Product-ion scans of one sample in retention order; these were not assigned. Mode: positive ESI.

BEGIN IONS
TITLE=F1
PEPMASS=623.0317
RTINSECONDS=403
283.015 10
289.942 7
322.264 7
329.957 7
331.950 13
341.304 6
351.954 14
353.948 7
393.974 23
413.973 19
415.976 15
455.983 21
475.995 22
477.985 40
540.004 100
541.002 14
558.018 32
623.034 98
END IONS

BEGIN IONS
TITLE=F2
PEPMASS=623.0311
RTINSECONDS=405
283.020 9
291.938 9
322.271 9
331.956 11
341.307 8
351.957 13
393.970 19
413.974 12
415.974 20
443.254 10
455.985 26
457.976 8
475.994 25
477.989 48
540.006 100
541.013 14
558.019 35
623.031 96
END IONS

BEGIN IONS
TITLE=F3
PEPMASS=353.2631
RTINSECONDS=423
98.984 5
124.986 6
147.064 5
184.032 6
184.074 100
256.263 10
264.269 33
265.259 12
266.288 5
307.128 4
311.183 7
END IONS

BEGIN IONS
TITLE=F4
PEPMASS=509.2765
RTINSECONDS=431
184.076 14
210.130 4
233.131 5
333.160 5
339.281 4
341.309 6
373.207 5
453.210 13
454.200 5
509.274 100
END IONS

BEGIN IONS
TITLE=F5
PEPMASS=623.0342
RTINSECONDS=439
287.943 7
289.943 8
311.948 9
331.948 20
351.957 13
353.955 8
393.968 35
413.975 18
415.973 19
455.984 24
457.984 13
475.992 27
477.992 43
478.977 8
540.004 100
541.012 15
558.018 35
623.030 94
END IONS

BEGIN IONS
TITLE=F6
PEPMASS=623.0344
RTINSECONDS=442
125.988 7
287.944 8
289.954 8
311.945 9
331.959 13
351.960 8
393.972 26
395.959 8
413.980 12
415.973 15
455.991 17
475.993 24
477.993 45
539.915 14
540.005 100
541.009 15
558.015 40
623.036 93
END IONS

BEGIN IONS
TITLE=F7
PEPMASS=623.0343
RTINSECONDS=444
289.938 9
329.961 6
331.954 16
351.950 7
353.949 6
393.968 24
395.964 8
413.981 25
415.973 19
455.984 26
457.986 11
475.993 30
477.988 33
478.977 8
540.003 100
541.003 17
558.016 39
623.033 100
END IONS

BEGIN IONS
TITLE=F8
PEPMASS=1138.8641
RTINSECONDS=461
146.981 8
575.503 3
597.485 11
598.487 5
721.478 25
722.481 10
723.483 3
780.550 100
781.554 48
782.557 13
783.567 2
END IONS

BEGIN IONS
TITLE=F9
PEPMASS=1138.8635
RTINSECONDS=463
146.981 9
575.496 3
597.484 13
598.488 5
721.478 26
722.481 12
723.488 3
780.550 100
781.555 48
782.559 13
783.563 2
END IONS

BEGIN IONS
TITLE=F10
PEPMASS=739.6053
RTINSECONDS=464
127.003 3
137.132 4
146.981 9
164.013 3
184.072 41
185.074 7
186.071 4
381.152 3
381.294 100
382.294 22
383.302 6
557.405 3
601.521 7
602.513 6
680.505 3
737.405 3
END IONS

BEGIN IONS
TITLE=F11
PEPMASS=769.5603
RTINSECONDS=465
146.983 8
184.073 100
185.077 6
575.504 3
597.485 7
598.482 3
721.469 8
722.486 4
758.567 13
759.573 6
END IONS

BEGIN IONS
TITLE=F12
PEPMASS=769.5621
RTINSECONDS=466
146.980 6
184.073 100
185.075 5
597.482 7
598.483 3
721.481 8
722.479 4
758.568 12
759.572 6
END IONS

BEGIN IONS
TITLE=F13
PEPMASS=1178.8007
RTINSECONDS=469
146.981 19
184.073 36
502.320 4
575.491 4
597.475 16
598.482 7
721.477 26
722.481 16
758.562 4
780.556 100
781.558 53
782.560 13
783.548 4
784.579 4
804.553 4
806.562 6
807.581 5
810.606 5
END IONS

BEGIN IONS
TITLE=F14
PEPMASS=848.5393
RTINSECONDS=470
146.981 97
164.991 7
184.072 22
465.239 9
575.499 25
576.517 13
597.481 57
598.490 25
599.494 8
721.474 62
722.476 24
723.492 11
780.400 9
780.546 100
781.472 10
781.552 43
782.566 18
783.568 6
END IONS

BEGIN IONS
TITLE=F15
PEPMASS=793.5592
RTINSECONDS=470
146.983 23
162.953 4
184.074 100
185.074 8
186.071 4
575.502 4
597.481 9
598.493 4
621.478 5
623.503 9
624.499 4
721.476 9
722.479 5
747.491 8
748.503 5
780.551 34
781.559 14
782.574 5
END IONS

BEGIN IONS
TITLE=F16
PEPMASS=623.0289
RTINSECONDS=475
269.940 11
309.952 10
331.949 14
351.961 12
353.957 8
373.968 7
393.967 27
413.981 15
415.973 16
455.990 14
457.975 9
475.992 22
477.987 33
539.909 7
540.005 100
541.021 13
558.018 33
623.032 84
END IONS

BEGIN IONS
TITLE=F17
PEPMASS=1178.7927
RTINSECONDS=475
146.981 13
184.073 52
597.489 17
598.485 9
721.378 6
721.480 36
722.486 13
723.487 4
747.475 4
758.568 6
780.555 100
781.384 4
781.557 52
782.490 7
782.557 14
806.537 4
806.585 7
807.560 6
END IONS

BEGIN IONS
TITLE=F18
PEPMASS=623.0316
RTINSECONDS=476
245.932 10
247.935 13
289.937 10
331.933 9
351.960 16
352.945 12
393.970 22
413.924 9
413.975 14
415.970 16
455.981 30
475.998 27
477.987 41
478.992 10
540.007 99
541.001 26
558.015 29
623.038 100
END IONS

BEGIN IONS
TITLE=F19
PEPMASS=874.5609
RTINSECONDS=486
146.982 100
164.994 9
184.040 8
184.076 32
597.505 7
601.512 26
602.495 9
623.340 7
623.504 38
624.507 25
747.424 11
747.490 34
748.430 7
748.488 19
806.555 56
807.569 45
808.588 12
874.550 7
END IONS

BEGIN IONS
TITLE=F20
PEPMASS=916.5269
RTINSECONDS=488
135.111 7
146.982 42
184.067 7
325.000 7
575.467 10
576.504 7
597.424 7
597.485 45
598.474 10
599.494 8
721.473 48
722.489 22
723.485 12
780.555 100
781.478 9
781.548 30
782.542 16
806.567 8
END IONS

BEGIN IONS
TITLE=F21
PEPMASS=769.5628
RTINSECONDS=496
146.981 8
184.073 100
185.074 6
597.485 4
598.490 2
721.485 8
722.483 3
758.574 12
759.576 5
760.578 2
END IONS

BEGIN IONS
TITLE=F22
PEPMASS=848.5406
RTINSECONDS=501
146.981 89
164.995 11
184.070 29
263.230 5
575.509 24
576.493 8
597.482 69
598.486 29
721.477 59
722.414 11
722.479 31
723.479 9
780.337 5
780.552 100
781.407 8
781.559 52
782.558 18
783.562 6
END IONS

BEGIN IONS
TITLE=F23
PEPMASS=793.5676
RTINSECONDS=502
146.982 30
184.074 100
185.078 10
575.500 4
597.489 12
598.497 5
601.523 3
623.499 12
624.511 6
721.479 16
722.486 6
747.496 14
748.497 8
780.555 36
781.560 16
782.554 5
784.589 5
785.591 3
END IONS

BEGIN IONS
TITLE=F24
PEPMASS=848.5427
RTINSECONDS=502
146.981 100
164.993 10
184.075 27
465.239 5
524.313 5
575.409 4
575.502 19
576.493 17
577.521 6
597.479 70
598.488 34
599.490 5
721.477 57
722.488 27
723.480 7
780.551 98
781.557 59
782.558 20
END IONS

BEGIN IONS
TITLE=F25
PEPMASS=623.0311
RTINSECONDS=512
289.939 11
291.939 12
331.954 12
351.954 10
353.961 13
393.967 26
413.983 12
415.969 23
421.232 8
455.989 20
475.998 29
477.988 41
539.916 15
540.006 100
540.956 11
541.018 15
558.016 22
623.034 75
END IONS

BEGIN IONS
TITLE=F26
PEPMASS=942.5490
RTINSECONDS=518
806.562 4
807.578 2
939.352 3
939.596 100
940.599 72
END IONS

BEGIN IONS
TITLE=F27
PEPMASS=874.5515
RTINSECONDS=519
146.982 100
164.996 9
184.075 14
321.147 8
601.521 20
602.513 10
621.468 8
623.495 48
624.453 11
624.500 17
747.493 49
748.498 28
749.498 8
780.573 9
806.462 13
806.569 85
807.575 47
808.584 16
END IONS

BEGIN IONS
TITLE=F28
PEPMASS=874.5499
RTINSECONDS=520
146.950 8
146.981 100
164.995 8
184.075 12
421.223 14
601.482 9
601.523 15
602.520 7
623.498 36
624.502 31
625.498 8
747.499 39
748.495 23
749.510 7
806.566 71
807.573 30
808.530 8
808.575 11
END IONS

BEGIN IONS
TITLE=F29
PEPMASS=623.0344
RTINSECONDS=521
206.974 8
245.939 9
290.919 19
329.961 9
331.953 11
351.955 12
353.961 8
371.969 8
393.966 15
413.974 16
415.960 12
455.989 20
457.987 8
475.996 24
477.994 37
540.010 100
541.007 26
558.022 38
END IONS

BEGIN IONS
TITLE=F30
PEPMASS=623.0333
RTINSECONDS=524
331.951 21
341.206 8
351.956 22
353.960 10
373.955 8
391.981 8
393.951 14
413.968 24
415.977 15
416.942 8
421.240 11
455.979 15
475.981 22
477.990 63
540.008 100
541.009 12
558.014 36
623.035 94
END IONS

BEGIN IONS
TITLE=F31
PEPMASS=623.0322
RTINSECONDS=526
184.073 10
331.948 16
349.964 9
351.960 14
393.948 16
393.975 24
413.981 12
415.977 19
455.975 13
456.001 12
456.998 9
475.991 28
477.989 49
539.903 8
540.006 100
541.000 19
558.024 33
623.026 94
END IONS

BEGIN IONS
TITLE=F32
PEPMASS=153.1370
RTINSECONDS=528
96.079 6
109.081 5
111.091 10
125.104 5
137.110 5
153.136 100
END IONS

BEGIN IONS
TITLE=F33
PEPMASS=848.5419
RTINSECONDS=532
146.982 100
184.073 16
216.921 11
421.227 17
422.230 11
465.243 8
575.505 27
597.489 51
598.487 52
721.355 10
721.476 75
722.488 31
780.420 8
780.545 94
781.472 12
781.554 44
782.485 9
782.557 12
END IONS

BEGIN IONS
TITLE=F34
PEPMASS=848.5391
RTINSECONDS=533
146.981 100
184.073 18
216.923 11
226.950 11
421.233 26
526.266 10
575.507 17
576.495 11
597.489 61
598.471 24
599.493 10
721.473 44
722.486 32
723.479 11
780.548 65
781.455 11
781.556 29
782.549 21
END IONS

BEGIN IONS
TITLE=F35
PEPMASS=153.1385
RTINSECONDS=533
96.081 8
98.086 5
111.086 9
125.107 18
153.135 100
END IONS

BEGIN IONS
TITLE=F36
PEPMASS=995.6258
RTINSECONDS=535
146.983 13
158.970 8
216.921 11
394.878 6
421.229 14
447.350 8
597.437 6
623.502 12
721.491 8
747.501 9
780.543 21
781.562 9
789.547 7
806.573 12
807.579 11
856.533 10
857.589 10
995.623 100
END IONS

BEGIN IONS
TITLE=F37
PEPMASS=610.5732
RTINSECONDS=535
135.001 11
200.952 31
216.926 6
226.956 3
240.133 3
255.226 10
281.883 3
283.187 6
283.263 100
284.235 5
284.266 27
285.271 7
311.299 6
313.293 5
421.236 3
607.466 4
608.498 4
610.572 19
END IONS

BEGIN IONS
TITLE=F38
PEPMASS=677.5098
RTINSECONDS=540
135.004 7
184.062 6
185.076 6
200.952 66
211.055 6
226.940 8
257.055 6
270.975 8
336.934 17
348.223 9
348.252 7
421.239 9
435.286 21
590.485 12
591.479 8
674.482 10
675.461 9
677.511 100
END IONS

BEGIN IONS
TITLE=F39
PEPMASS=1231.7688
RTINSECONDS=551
780.527 19
781.572 12
806.567 18
1118.623 17
1118.658 19
1119.635 12
1156.693 20
1157.594 17
1157.690 84
1158.552 12
1158.692 49
1159.703 23
1175.709 22
1198.789 44
1199.757 26
1200.769 12
1214.781 12
1231.778 100
END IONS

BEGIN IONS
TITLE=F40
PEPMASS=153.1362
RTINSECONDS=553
96.072 13
111.093 8
137.109 5
153.138 100
END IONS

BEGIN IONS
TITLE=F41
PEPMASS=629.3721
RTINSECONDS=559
158.961 6
190.922 4
200.953 3
226.952 7
230.041 3
230.996 3
287.048 3
300.846 3
349.211 3
494.273 3
506.405 3
585.522 3
629.376 100
END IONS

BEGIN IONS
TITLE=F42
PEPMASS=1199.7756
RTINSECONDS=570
897.581 1
1197.550 2
1197.766 15
1199.780 100
END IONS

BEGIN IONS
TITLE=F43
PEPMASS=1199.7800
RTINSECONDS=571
299.052 1
373.018 1
563.203 1
563.234 1
921.516 1
1197.614 1
1197.767 3
1199.775 100
END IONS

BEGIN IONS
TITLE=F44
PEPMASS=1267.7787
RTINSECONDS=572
1199.379 5
1199.513 5
1199.781 100
1200.487 7
1200.785 99
1201.508 6
1201.653 6
1201.795 42
1202.790 14
1267.775 11
END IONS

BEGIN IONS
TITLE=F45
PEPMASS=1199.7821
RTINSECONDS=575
146.989 5
200.955 5
226.953 11
421.231 10
502.255 5
506.919 5
540.893 5
780.488 10
794.564 5
795.583 5
806.551 5
807.569 5
856.555 5
856.600 6
1196.755 5
1197.765 36
1199.774 100
END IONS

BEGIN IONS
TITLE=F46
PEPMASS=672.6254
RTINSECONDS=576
135.009 3
158.955 3
162.051 5
163.105 3
200.954 7
216.918 14
218.925 4
226.954 8
233.074 3
270.982 7
312.291 4
323.114 3
323.205 3
327.229 16
336.929 3
465.212 3
627.432 3
672.627 100
END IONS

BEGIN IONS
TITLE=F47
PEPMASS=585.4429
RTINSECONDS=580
134.992 5
135.007 11
158.966 4
164.912 5
175.076 4
176.067 9
200.954 6
216.916 5
226.956 12
304.205 5
421.234 6
512.357 4
529.335 4
529.380 8
530.395 4
583.434 4
583.477 4
585.448 100
END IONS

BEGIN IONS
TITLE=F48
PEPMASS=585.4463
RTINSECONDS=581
134.979 4
135.004 13
136.013 4
158.965 13
176.068 7
200.958 6
216.917 6
226.954 16
244.972 6
301.129 4
302.219 5
307.275 5
321.156 5
421.234 8
529.366 8
583.443 8
583.497 7
585.448 100
END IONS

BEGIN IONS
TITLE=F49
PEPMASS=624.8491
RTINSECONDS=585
158.960 15
216.923 28
218.921 10
226.951 38
269.938 5
413.970 8
415.975 5
421.209 6
421.239 10
455.992 5
475.980 7
477.977 12
540.008 16
541.012 9
558.029 10
621.885 10
622.030 100
623.030 26
END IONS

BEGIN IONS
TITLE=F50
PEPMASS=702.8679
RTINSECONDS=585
135.004 8
146.112 6
158.963 41
176.067 4
184.072 39
200.951 6
216.891 4
216.922 8
222.876 6
226.951 100
227.932 8
227.957 5
230.042 4
294.939 12
312.988 5
362.922 7
421.229 8
430.913 7
END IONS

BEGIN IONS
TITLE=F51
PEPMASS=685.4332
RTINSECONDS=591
685.433 100
END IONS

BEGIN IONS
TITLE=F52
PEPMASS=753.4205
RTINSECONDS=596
135.008 6
146.978 7
184.073 7
216.922 30
218.920 10
226.949 31
352.901 7
421.228 17
551.315 8
607.386 6
615.478 12
616.495 9
685.256 5
685.429 100
686.352 12
686.431 60
687.434 13
688.447 7
END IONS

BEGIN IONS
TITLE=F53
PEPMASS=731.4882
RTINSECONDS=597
184.071 9
200.955 8
216.933 3
226.949 12
325.211 3
672.609 3
685.383 3
685.439 8
686.290 6
686.358 13
686.434 63
687.245 4
687.302 6
687.435 100
688.356 4
688.442 25
689.451 5
729.477 3
END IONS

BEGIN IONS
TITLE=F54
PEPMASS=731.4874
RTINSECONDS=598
171.010 5
184.070 15
200.946 7
216.923 17
226.944 19
260.944 5
270.969 5
394.832 7
421.219 5
458.948 6
597.352 4
685.404 10
686.238 5
686.436 90
687.441 100
688.316 5
688.443 24
705.473 5
END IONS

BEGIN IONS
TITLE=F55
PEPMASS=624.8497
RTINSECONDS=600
158.940 8
158.962 20
200.954 6
216.882 6
216.921 24
218.917 10
226.952 40
283.253 7
393.973 5
421.225 10
478.000 12
539.964 7
540.003 12
558.018 8
621.958 21
622.028 100
622.957 5
623.032 23
END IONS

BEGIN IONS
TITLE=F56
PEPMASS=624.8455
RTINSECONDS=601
135.003 7
158.962 23
216.921 34
218.912 8
226.951 46
331.958 9
352.901 6
354.885 6
393.965 11
421.198 6
421.229 16
476.003 8
477.980 15
539.990 21
558.025 7
621.942 12
622.033 100
623.011 21
END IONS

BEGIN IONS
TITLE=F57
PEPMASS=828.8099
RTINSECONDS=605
146.982 8
158.962 9
216.923 39
218.918 8
226.915 12
226.951 100
270.981 8
294.938 9
315.001 6
352.850 7
352.884 22
420.884 12
421.206 9
430.907 6
647.489 8
649.514 17
773.493 9
826.766 13
END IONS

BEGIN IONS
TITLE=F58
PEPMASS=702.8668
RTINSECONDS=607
151.139 3
158.964 35
176.072 3
184.075 22
226.913 11
226.951 100
227.951 5
234.935 4
241.075 3
266.943 3
294.915 3
294.939 5
301.057 3
362.910 6
362.930 7
430.900 4
510.267 3
633.547 3
END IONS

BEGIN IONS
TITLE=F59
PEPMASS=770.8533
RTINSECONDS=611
137.129 3
158.962 14
184.071 70
185.079 6
216.925 6
218.921 3
226.894 6
226.951 100
233.072 3
241.067 3
251.205 3
270.978 6
294.940 6
362.843 3
362.924 18
430.921 8
431.915 3
553.472 3
END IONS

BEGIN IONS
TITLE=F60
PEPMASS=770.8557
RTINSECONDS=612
124.997 3
134.999 4
135.024 3
146.982 5
158.962 25
184.073 89
185.076 6
216.928 6
226.897 4
226.952 100
227.949 5
270.976 5
294.941 13
362.927 13
421.182 4
430.890 3
430.921 5
553.460 5
END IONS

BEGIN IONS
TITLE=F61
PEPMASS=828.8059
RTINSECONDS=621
135.001 9
146.956 10
146.983 26
158.961 17
200.952 10
216.921 47
218.924 18
226.895 10
226.949 100
270.978 12
352.899 17
362.927 14
420.855 12
420.891 22
488.881 10
649.503 22
773.519 14
826.759 14
END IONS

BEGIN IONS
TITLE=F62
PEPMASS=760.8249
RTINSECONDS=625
158.961 6
184.073 100
185.075 7
186.080 3
200.952 3
216.922 17
218.894 2
218.921 5
226.952 30
294.937 3
321.139 2
352.907 3
362.925 4
420.877 3
421.233 8
422.237 3
478.345 2
488.893 2
END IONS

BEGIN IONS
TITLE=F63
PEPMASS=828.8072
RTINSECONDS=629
135.002 12
146.979 22
158.966 10
216.923 28
218.921 11
226.950 100
270.978 14
294.936 9
352.897 22
362.898 8
362.931 18
420.855 8
421.206 8
430.921 13
649.520 23
773.513 11
826.735 8
826.778 11
END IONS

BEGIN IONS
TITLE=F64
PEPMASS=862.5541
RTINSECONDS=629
135.002 16
146.977 23
158.962 26
200.948 7
216.921 23
226.951 100
270.981 12
294.926 12
336.952 9
352.895 13
362.931 8
421.216 9
611.495 14
735.483 10
736.461 8
794.560 25
795.562 10
806.536 8
END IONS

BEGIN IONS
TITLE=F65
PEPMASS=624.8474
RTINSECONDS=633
135.000 4
158.964 17
216.920 36
218.917 7
226.950 66
294.929 6
352.902 4
354.895 5
420.887 5
421.226 18
422.871 5
477.969 4
539.960 5
540.007 12
621.859 6
621.901 6
622.029 100
623.023 24
END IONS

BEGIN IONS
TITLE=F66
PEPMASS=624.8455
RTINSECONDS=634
134.993 6
158.960 23
216.923 46
217.926 5
218.920 20
226.952 85
294.939 7
336.928 4
352.899 5
362.925 4
421.239 21
477.977 6
540.000 5
621.861 5
621.931 10
622.026 100
622.505 6
623.023 30
END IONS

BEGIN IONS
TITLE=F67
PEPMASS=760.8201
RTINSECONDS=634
158.962 16
159.962 3
184.072 100
185.073 6
200.950 4
216.922 29
218.920 7
226.905 3
226.950 46
270.978 3
284.898 3
294.929 6
352.900 3
362.922 4
420.880 4
421.225 10
422.874 4
758.577 3
END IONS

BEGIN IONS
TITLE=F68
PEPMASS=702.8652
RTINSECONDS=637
158.964 26
184.070 9
226.951 100
227.949 4
228.956 2
294.940 5
321.153 2
362.921 11
END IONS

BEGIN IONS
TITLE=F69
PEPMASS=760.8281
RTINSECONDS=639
135.001 6
158.962 13
184.073 100
185.076 9
200.950 5
216.923 25
218.923 7
226.951 57
270.976 4
287.968 3
294.943 6
321.143 7
352.887 8
362.922 4
420.880 5
421.182 4
421.223 9
422.242 4
END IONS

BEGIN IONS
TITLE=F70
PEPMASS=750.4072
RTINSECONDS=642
135.002 9
158.968 7
216.917 8
218.921 4
226.951 12
270.974 12
271.990 4
421.232 5
422.242 5
616.561 10
617.545 4
709.209 6
709.380 100
710.381 53
711.209 4
711.380 49
712.315 7
712.382 26
END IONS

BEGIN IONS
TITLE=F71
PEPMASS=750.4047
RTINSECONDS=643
135.002 9
158.966 4
216.926 4
218.922 3
226.951 10
270.980 8
422.239 3
616.562 7
617.571 2
709.174 3
709.380 100
710.273 4
710.381 42
711.229 4
711.276 6
711.379 47
712.330 7
712.384 16
END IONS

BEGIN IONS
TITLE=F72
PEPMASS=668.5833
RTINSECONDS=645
135.004 18
158.965 25
200.949 24
216.930 5
226.951 42
227.949 4
260.941 6
270.977 16
283.193 4
311.292 100
312.296 31
313.295 6
327.199 4
331.169 4
421.226 8
666.597 7
666.660 11
668.589 52
END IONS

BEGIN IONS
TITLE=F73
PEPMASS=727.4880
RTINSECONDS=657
135.005 30
184.079 15
226.951 34
249.913 13
270.983 13
317.207 11
317.872 11
325.105 12
388.051 13
421.198 11
542.484 32
660.566 23
661.597 25
685.382 19
685.433 100
686.297 17
686.368 11
686.449 37
END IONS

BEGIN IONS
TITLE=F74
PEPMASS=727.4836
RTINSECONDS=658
107.963 5
135.003 7
158.968 6
177.016 4
216.923 5
226.946 11
318.203 5
321.107 5
421.220 8
453.210 4
660.589 14
661.560 5
662.601 4
685.439 19
686.399 5
686.448 11
725.590 4
727.481 100
END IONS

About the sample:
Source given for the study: animalia
Mass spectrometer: maXis
Preparation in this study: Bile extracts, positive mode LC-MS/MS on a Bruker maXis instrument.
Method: positive mode LC-MS/MS, maXis
Material: bile
Project: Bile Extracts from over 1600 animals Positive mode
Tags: Bile Acids, Animals, Bile Salts
Accession: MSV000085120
